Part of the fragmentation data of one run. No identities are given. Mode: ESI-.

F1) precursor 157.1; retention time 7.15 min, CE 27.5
# M/Z	rel_int (%)
99.1	1
100.9	1
111.1	1
113.1	9
127.9	1
129.1	1
138.8	4
157.0	100

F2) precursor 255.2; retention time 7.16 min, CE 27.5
# M/Z	rel_int (%)
147.3	4
150.1	2
153.1	4
182.7	4
193.4	3
195.7	6
197.0	3
210.9	10
231.9	5
233.4	3
235.8	15
236.9	100
238.1	22
245.7	29
246.8	3
255.3	31

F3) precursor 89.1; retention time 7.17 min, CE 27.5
# M/Z	rel_int (%)
88.1	6
88.9	100

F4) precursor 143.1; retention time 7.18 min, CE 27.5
# M/Z	rel_int (%)
72.9	1
98.1	1
99.0	3
102.0	2
114.9	2
125.1	4
143.0	100

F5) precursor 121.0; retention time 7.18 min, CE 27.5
# M/Z	rel_int (%)
77.0	3
92.9	2
120.9	100

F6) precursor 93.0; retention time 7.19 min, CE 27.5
# M/Z	rel_int (%)
93.0	100

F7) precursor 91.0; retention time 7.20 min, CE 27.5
# M/Z	rel_int (%)
59.0	5
71.0	11
88.9	3
90.9	100

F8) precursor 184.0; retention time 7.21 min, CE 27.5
# M/Z	rel_int (%)
69.0	7
87.0	2
89.1	57
91.0	3
92.9	4
97.1	10
101.1	16
109.0	17
111.9	6
121.0	8
124.8	3
128.1	2
137.9	3
139.2	100
140.2	2
156.1	13
165.0	60
166.2	10
167.1	5
167.9	7
183.9	2

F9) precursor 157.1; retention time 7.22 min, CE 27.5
# M/Z	rel_int (%)
71.1	1
75.1	1
99.0	1
100.8	1
111.0	2
112.0	1
113.0	6
128.9	1
139.1	5
157.1	100

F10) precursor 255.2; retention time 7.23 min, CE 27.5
# M/Z	rel_int (%)
109.2	3
167.0	2
169.3	2
192.1	5
192.9	6
210.0	2
210.9	6
235.8	16
236.9	100
238.0	8
242.4	3
245.7	10
246.5	10
255.0	22

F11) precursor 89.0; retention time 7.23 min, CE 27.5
# M/Z	rel_int (%)
71.0	1
88.9	100

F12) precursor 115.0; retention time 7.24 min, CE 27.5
# M/Z	rel_int (%)
70.9	1
97.0	2
114.9	100

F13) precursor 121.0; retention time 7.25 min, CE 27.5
# M/Z	rel_int (%)
76.9	5
121.0	100

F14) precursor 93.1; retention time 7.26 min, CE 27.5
# M/Z	rel_int (%)
92.9	100

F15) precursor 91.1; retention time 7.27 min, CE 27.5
# M/Z	rel_int (%)
58.9	9
61.0	1
71.0	6
89.0	5
90.9	100

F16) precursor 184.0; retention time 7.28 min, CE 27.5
# M/Z	rel_int (%)
57.1	8
69.1	15
73.2	3
89.1	77
93.1	12
96.7	4
101.0	32
102.0	4
108.0	2
108.8	3
109.9	3
111.0	3
112.2	4
113.7	19
124.8	9
126.1	5
136.9	21
138.6	51
139.2	100
140.0	14
141.3	10
142.2	5
153.0	3
154.0	4
155.2	10
165.0	99
166.1	32
167.3	13

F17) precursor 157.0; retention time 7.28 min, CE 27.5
# M/Z	rel_int (%)
73.1	1
97.1	2
99.1	1
100.9	1
110.8	1
112.1	3
113.0	5
114.0	1
139.2	5
157.1	100

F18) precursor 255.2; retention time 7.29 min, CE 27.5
# M/Z	rel_int (%)
112.6	2
157.0	2
182.2	2
191.8	9
193.2	7
196.9	7
199.1	2
208.0	3
210.1	3
211.0	14
211.9	3
212.6	2
222.0	5
226.1	3
232.0	10
235.8	4
236.9	100
237.9	18
239.0	3
246.0	20
246.9	12
255.3	40

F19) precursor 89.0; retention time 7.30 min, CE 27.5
# M/Z	rel_int (%)
88.2	8
89.0	100

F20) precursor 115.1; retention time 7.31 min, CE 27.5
# M/Z	rel_int (%)
71.1	1
87.1	1
97.1	1
115.0	100

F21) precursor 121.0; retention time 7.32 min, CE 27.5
# M/Z	rel_int (%)
76.9	4
120.9	100

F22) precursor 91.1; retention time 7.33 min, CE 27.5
# M/Z	rel_int (%)
58.9	5
70.9	7
89.0	4
91.0	100

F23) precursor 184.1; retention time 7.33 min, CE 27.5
# M/Z	rel_int (%)
57.2	12
68.9	11
72.9	4
83.0	7
89.0	66
91.9	3
92.9	3
97.0	19
108.9	6
110.0	11
110.8	9
121.2	2
123.0	11
125.0	28
127.1	3
137.0	7
139.0	95
139.9	12
141.2	8
149.1	11
150.2	10
153.0	6
155.0	13
165.0	100
165.9	15
167.1	6
168.0	4

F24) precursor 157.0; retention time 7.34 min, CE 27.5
# M/Z	rel_int (%)
94.9	1
101.0	2
112.4	1
113.1	5
125.1	1
129.0	1
138.0	1
139.1	8
157.0	100

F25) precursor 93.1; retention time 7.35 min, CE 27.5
# M/Z	rel_int (%)
92.9	100

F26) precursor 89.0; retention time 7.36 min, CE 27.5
# M/Z	rel_int (%)
59.0	1
88.9	100

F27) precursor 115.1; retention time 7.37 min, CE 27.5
# M/Z	rel_int (%)
87.0	1
96.9	2
114.9	100

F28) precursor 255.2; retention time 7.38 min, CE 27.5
# M/Z	rel_int (%)
167.0	3
209.9	3
211.0	17
232.7	6
235.9	7
236.9	100
238.0	10
239.1	4
245.8	6
246.7	2
255.3	17

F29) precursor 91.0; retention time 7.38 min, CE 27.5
# M/Z	rel_int (%)
59.0	5
71.0	7
89.0	5
91.0	100

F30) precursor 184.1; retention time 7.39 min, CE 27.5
# M/Z	rel_int (%)
57.1	7
69.0	12
79.6	4
84.9	4
88.9	59
92.0	4
92.8	4
99.8	3
101.1	12
105.2	4
108.8	4
111.0	9
113.0	11
114.0	12
120.9	14
125.0	4
136.9	2
139.1	92
140.0	28
141.0	17
156.1	2
164.9	100
165.9	31
167.0	5
174.1	3

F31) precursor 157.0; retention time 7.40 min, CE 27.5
# M/Z	rel_int (%)
98.8	1
111.0	1
113.1	6
139.0	6
157.0	100

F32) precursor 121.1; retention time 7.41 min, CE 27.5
# M/Z	rel_int (%)
77.1	5
121.0	100

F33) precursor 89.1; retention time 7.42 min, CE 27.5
# M/Z	rel_int (%)
71.0	1
89.0	100

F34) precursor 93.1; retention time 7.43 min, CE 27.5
# M/Z	rel_int (%)
92.0	2
92.9	100

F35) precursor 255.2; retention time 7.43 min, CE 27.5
# M/Z	rel_int (%)
127.1	3
185.0	2
191.9	5
197.2	3
210.0	5
210.9	9
218.0	2
223.1	5
228.4	4
236.3	10
237.0	100
238.0	10
245.6	30
255.2	40

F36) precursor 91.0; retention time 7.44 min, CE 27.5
# M/Z	rel_int (%)
59.0	8
71.0	9
88.9	3
90.9	100

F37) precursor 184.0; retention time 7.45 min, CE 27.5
# M/Z	rel_int (%)
57.0	12
69.0	10
72.8	2
89.0	59
93.0	2
97.0	14
98.1	4
100.0	4
101.0	23
107.1	7
109.0	11
110.9	8
111.9	2
113.0	3
121.0	2
125.0	14
133.0	11
134.9	6
137.3	3
138.9	85
140.0	16
140.8	6
151.2	4
153.5	5
155.0	3
165.0	100
166.0	19
184.2	2

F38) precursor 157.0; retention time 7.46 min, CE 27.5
# M/Z	rel_int (%)
59.0	1
95.1	1
98.8	1
101.2	1
110.9	1
113.0	7
127.0	1
137.9	1
139.0	4
157.1	100

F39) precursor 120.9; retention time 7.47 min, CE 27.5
# M/Z	rel_int (%)
76.9	3
121.0	100

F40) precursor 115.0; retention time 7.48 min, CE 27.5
# M/Z	rel_int (%)
70.9	2
96.9	1
114.9	100

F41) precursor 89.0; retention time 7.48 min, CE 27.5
# M/Z	rel_int (%)
71.0	1
88.9	100

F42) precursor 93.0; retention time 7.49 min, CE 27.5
# M/Z	rel_int (%)
91.1	1
92.9	100

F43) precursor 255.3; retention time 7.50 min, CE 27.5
# M/Z	rel_int (%)
149.1	3
181.2	3
192.0	4
197.1	6
208.0	3
211.0	13
236.3	19
237.0	100
238.0	14
246.0	5
247.2	3
253.7	4
255.0	18

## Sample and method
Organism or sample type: Rattus norvegicus
Mass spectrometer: Thermo Q Exactive Orbitrap
Preparation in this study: Brain hemisphere flash frozen in liquid nitrogen; reversed phase ACE Excel 2 C18-PFP column (100 x 2.1 mm, 2 um); Thermo Q Exactive Orbitrap, positive and negative modes.
Sample: method: negative mode, reversed phase C18-PFP; material: brain tissue; chromatography: Reversed phase; ACE Excel 2 C18-PFP (100 x 2.1mm, 2um)
Study: Cocaine administration and withdrawal
